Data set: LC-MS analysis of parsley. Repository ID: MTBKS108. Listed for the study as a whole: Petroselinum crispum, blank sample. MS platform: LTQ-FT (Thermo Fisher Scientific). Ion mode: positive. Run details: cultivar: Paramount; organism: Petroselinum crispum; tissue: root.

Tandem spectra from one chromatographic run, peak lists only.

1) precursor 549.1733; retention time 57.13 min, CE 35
strong (>30%): 531.213
medium (5-30%): 317.224 343.265 387.255 403.418 487.267 501.389 503.442 505.290 513.289
weak (<5%): 336.377 337.183 370.304 395.232 459.210 516.494 517.242

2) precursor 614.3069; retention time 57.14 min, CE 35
strong (>30%): 467.258 485.351 595.348 596.366
medium (5-30%): 403.265 404.333 435.212 436.266 449.338 453.318 484.580 521.364 539.346 564.380 578.312 581.536 582.464 587.417 591.271
weak (<5%): 306.672 313.262 339.225 496.945 507.444 569.330 605.324

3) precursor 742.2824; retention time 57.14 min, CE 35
strong (>30%): 597.330 725.305 726.285
medium (5-30%): 595.321 596.355 614.337 615.281

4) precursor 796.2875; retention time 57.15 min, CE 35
strong (>30%): 667.335
medium (5-30%): 592.316 649.321 721.394 778.171

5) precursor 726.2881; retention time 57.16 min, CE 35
strong (>30%): 419.276 420.347
medium (5-30%): 301.302 579.373 580.316 597.235 608.369

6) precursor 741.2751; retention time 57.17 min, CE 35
strong (>30%): 593.307 594.336 612.377 722.271 723.321
medium (5-30%): 433.173 611.320 665.338 666.237
weak (<5%): 443.231 508.017 647.416 704.138

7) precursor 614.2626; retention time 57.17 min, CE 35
strong (>30%): 467.328 485.208 582.420 595.497 596.432
medium (5-30%): 275.237 307.160 323.101 355.292 404.147 417.302 434.520 435.299 436.288 439.411 453.230 466.294 468.294 484.340 510.139 521.343 539.445 551.564 564.305 570.661 578.326 581.272 599.633

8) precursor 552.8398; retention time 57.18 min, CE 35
strong (>30%): 406.390 478.953 487.936 534.326 543.270 543.932
medium (5-30%): 241.202 275.301 276.298 341.901 358.889 374.451 397.342 405.375 414.217 423.385 441.038 442.243 450.259 470.501 479.825 506.255 508.306 521.662 530.433 535.338 536.428 537.915

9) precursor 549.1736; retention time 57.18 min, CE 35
strong (>30%): 531.309
medium (5-30%): 343.219 387.151 403.330 485.371 487.285 513.278 530.605 532.439
weak (<5%): 317.249 323.130 505.226 517.350

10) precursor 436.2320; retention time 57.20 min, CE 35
strong (>30%): 353.077 362.802 417.317 418.278
medium (5-30%): 308.227 335.298 371.717 398.793 407.204 420.357
weak (<5%): 306.373 307.383

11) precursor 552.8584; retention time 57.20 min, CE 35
strong (>30%): 406.146 478.895 487.748 488.435 534.237 535.242 543.381
medium (5-30%): 241.198 275.164 341.755 358.784 397.315 406.873 423.380 441.007 450.498 470.003 479.831 497.455 506.038 514.691 516.259 523.231 536.528 544.488 546.599
weak (<5%): 333.149 368.920

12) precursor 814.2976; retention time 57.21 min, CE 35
strong (>30%): 667.321 685.272 796.463
medium (5-30%): 610.228 795.685
weak (<5%): 592.354 649.146 778.320

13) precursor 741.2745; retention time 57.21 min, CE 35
strong (>30%): 593.430 594.379 612.315 722.307 723.312
medium (5-30%): 433.306 611.457 665.357 666.485 705.510

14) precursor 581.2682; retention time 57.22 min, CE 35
strong (>30%): 409.215 427.230 562.508 563.470
medium (5-30%): 545.424

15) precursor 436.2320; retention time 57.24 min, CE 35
strong (>30%): 353.109 417.354 418.355
medium (5-30%): 308.160 335.317 362.869 398.737 407.191 420.327
weak (<5%): 372.245

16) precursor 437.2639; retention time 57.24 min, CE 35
strong (>30%): 420.362
medium (5-30%): 362.926 363.776 418.372 419.495
weak (<5%): 308.208 353.148 428.270

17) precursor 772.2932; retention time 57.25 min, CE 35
strong (>30%): 627.450 755.539 756.381
medium (5-30%): 609.450 626.368 638.466 645.380 742.446
weak (<5%): 608.533 637.606 723.351 724.444

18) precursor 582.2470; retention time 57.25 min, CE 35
strong (>30%): 564.382 565.345
medium (5-30%): 404.207 412.300 428.218 435.261 507.232
weak (<5%): 410.248 427.251

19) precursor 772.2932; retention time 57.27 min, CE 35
strong (>30%): 625.310 740.263 754.265
medium (5-30%): 593.269 607.279 636.337 643.343 697.443 718.387 722.346 736.285
weak (<5%): 679.436

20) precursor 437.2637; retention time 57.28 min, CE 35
strong (>30%): 420.324
medium (5-30%): 353.039 363.135 363.967 418.315 428.146

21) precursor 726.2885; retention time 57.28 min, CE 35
strong (>30%): 419.298 420.331
medium (5-30%): 421.406 580.429 581.455 598.285 609.404

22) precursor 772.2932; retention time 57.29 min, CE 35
strong (>30%): 627.322 755.341 756.312
medium (5-30%): 608.377 609.307 626.342 636.549 637.311 638.043 638.672 644.620 645.442 723.295 724.295 738.428 741.454 742.298
weak (<5%): 625.194 681.269 698.377 699.061

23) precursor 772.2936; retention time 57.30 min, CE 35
strong (>30%): 625.261 740.308 754.271
medium (5-30%): 593.346 607.238 636.388 643.399 679.426 697.457 718.234 722.316 736.350

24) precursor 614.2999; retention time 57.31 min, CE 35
strong (>30%): 467.391 596.295
medium (5-30%): 307.104 404.257 435.407 436.284 444.060 449.392 466.536 468.286 484.326 485.364 521.320 539.417 548.980 552.366 564.076 564.699 568.836 569.614 578.770 581.407 582.347 595.311 604.949
weak (<5%): 541.122 583.952

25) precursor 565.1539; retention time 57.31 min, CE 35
strong (>30%): 271.092 433.098
medium (5-30%): 417.401 435.308 504.312 546.296 547.260
weak (<5%): 436.286

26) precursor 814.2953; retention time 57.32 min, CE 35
strong (>30%): 667.327 685.428 796.389
medium (5-30%): 592.321 610.316 666.664 684.649 739.365 795.697

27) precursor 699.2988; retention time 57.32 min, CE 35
strong (>30%): 681.341
medium (5-30%): 497.082 504.315 554.303 569.490 624.534 635.689 655.415 667.464 680.531
weak (<5%): 406.098 477.521 513.305 568.511 618.977 639.511

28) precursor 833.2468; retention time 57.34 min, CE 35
strong (>30%): 271.163 519.177
medium (5-30%): 433.102 585.229

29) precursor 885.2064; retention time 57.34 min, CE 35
strong (>30%): 271.173 519.174
medium (5-30%): 303.094 349.198 615.284 703.237 738.611 755.356 756.340 810.357 866.988
weak (<5%): 323.241 331.235 433.132 455.489 560.730 737.472 799.213

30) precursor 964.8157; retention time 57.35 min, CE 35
strong (>30%): 676.822 768.251 867.341 920.733 931.286 933.996 946.357 947.517
medium (5-30%): 443.317 615.360 641.160 654.334 715.181 736.016 740.362 784.364 817.505 831.275 835.789 852.630 874.123 900.286 902.939 904.591 916.304 928.140 932.516 935.400

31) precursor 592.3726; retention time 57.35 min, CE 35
strong (>30%): 177.014 302.269 328.291 574.469
medium (5-30%): 245.876 274.271 276.877 284.219 303.186 310.363 400.282 416.408 481.479
weak (<5%): 398.668

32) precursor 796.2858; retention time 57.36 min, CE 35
strong (>30%): 649.363 667.340 778.464
medium (5-30%): 375.125 402.208 475.238 592.316 703.427 720.372 721.391 752.534
weak (<5%): 400.353 523.598 563.759 574.556 777.446

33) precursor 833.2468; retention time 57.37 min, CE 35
strong (>30%): 271.160 519.199
medium (5-30%): 433.237 585.342

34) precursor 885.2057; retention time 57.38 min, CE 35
strong (>30%): 271.166 519.244
medium (5-30%): 303.161 323.175 349.166 433.181 615.144 703.222 866.430 867.283
weak (<5%): 756.438 799.163

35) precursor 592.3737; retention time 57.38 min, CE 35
strong (>30%): 177.062 302.283 328.271 574.493
medium (5-30%): 245.886 274.313 277.248 303.277 310.264 399.373 400.310 416.384 573.785 575.404
weak (<5%): 347.349

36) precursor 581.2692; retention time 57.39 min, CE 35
strong (>30%): 409.190 427.312
medium (5-30%): 562.482 563.385

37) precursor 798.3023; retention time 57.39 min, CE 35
strong (>30%): 377.237 378.256 506.209 507.285 653.366 670.319 671.422 781.448 782.370
medium (5-30%): 274.201 275.239 359.178 360.183 361.416 379.267 488.178 489.160 490.200 508.287 578.201 651.302 652.345 669.050 724.428 725.359 764.280
weak (<5%): 438.313 763.367

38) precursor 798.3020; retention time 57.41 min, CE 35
strong (>30%): 377.254 488.259 506.287 651.390 669.344 780.413
medium (5-30%): 274.158 359.199 437.430 443.307 576.425 594.303 633.327 650.517 668.454 705.330 762.421 779.761
weak (<5%): 293.322 360.278 489.295 548.541 723.372

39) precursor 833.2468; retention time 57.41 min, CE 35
strong (>30%): 271.060 519.189
medium (5-30%): 272.164 433.159 520.204 585.329

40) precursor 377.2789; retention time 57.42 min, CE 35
strong (>30%): 305.276
medium (5-30%): 359.312 360.292
weak (<5%): 342.374

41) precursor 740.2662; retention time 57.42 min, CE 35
strong (>30%): 594.332 595.318 612.284 613.438 723.374 724.360
medium (5-30%): 577.329 667.408 706.461
weak (<5%): 666.521

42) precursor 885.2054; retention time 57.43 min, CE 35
strong (>30%): 271.066 519.167
medium (5-30%): 272.159 303.187 323.199 433.119 520.209 615.198 703.220 799.170 867.332
weak (<5%): 367.014

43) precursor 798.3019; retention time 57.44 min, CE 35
strong (>30%): 377.218 488.347 506.243 651.417 669.435 780.434
medium (5-30%): 274.133 359.147 360.313 437.445 443.206 576.432 633.488 668.509 762.432
weak (<5%): 293.274 325.270 594.271 722.937

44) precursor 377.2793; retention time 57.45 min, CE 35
strong (>30%): 305.252
medium (5-30%): 342.328 359.319 360.397

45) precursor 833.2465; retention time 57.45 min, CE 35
strong (>30%): 271.074 519.154
medium (5-30%): 272.073 433.090 520.205 585.328

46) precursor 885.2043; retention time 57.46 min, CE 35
strong (>30%): 271.102 519.219
medium (5-30%): 272.116 303.070 323.110 349.290 433.175 520.245 703.162
weak (<5%): 367.122 615.235 867.428

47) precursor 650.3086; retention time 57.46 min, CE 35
strong (>30%): 520.421 631.293 632.472
medium (5-30%): 357.179 358.343 430.038 473.358 484.234 498.321 502.406 503.446 519.416 521.452 575.380 590.392 602.366 604.567 605.605 617.309 621.215
weak (<5%): 292.105 470.144 488.417 523.752 529.159 548.947 559.732

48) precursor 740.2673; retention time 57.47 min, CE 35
strong (>30%): 593.357 611.258 722.276
medium (5-30%): 433.309 570.339 575.340 665.313
weak (<5%): 647.305

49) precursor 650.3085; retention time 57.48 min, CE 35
strong (>30%): 631.748 632.422
medium (5-30%): 473.261 502.614 503.395 519.448 520.326 521.322 574.328 587.784 590.229 603.281 604.958 605.921 626.715
weak (<5%): 357.128 463.279 488.474 614.460 616.322 641.646

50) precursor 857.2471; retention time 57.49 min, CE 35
strong (>30%): 271.154 519.201 839.407
medium (5-30%): 569.293 573.246 591.116 609.182 651.335 771.238 803.329 812.645 813.475 821.194 838.796
weak (<5%): 313.079 501.212

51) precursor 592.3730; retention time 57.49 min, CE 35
strong (>30%): 177.018 302.199 328.332 574.522 575.533
medium (5-30%): 178.079 245.874 274.253 277.133 284.239 303.241 310.277 311.382 329.349 400.362 416.399 417.406 481.424
weak (<5%): 291.302 388.332 398.423 401.357
